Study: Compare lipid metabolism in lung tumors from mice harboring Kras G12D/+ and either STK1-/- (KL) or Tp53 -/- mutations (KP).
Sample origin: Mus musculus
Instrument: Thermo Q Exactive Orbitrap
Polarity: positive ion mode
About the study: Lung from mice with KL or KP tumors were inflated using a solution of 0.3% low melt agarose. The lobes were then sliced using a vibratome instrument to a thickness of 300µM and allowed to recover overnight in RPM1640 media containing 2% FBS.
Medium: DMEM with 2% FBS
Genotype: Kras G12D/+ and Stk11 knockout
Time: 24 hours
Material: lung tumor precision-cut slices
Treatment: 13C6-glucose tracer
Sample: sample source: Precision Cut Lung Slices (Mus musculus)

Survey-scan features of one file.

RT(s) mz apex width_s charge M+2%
1062 825.695 3.5e6 16 - -
1062 866.672 2.1e6 13 1 -
1062 936.777 1.1e6 15 - -
1062 915.685 2.5e6 18 1 22
1063 921.733 1.5e6 13 1 -
1064 673.590 7.8e6 16 1 11
1064 865.669 3.0e6 15 - -
1064 1010.793 1.3e6 14 - -
1065 886.762 1.2e6 17 1 49
1072 734.571 9.4e6 7 1 10
1072 760.587 2.3e6 7 - -
1072 758.571 2.2e6 7 1 -
1072 816.705 1.6e6 8 1 -
1076 813.686 3.8e6 8 1 -
1076 815.702 3.2e6 8 - -
1076 811.671 1.5e6 7 1 -
1076 524.372 1.2e6 2 - -
1078 789.549 1.3e6 17 - -
1078 763.533 1.4e6 16 - -
1079 837.549 2.8e6 16 - -
1080 808.514 1.5e6 16 1 -
1080 812.545 9.0e6 17 1 16
1080 790.561 7.5e6 17 1 -
1080 836.545 5.8e6 16 - -
1080 762.530 3.3e6 17 - -
1080 788.546 3.1e6 17 - -
1080 784.514 2.4e6 17 1 11
1080 834.528 1.7e6 19 1 -
1080 838.559 1.4e6 16 - -
1081 840.577 1.3e6 16 1 -
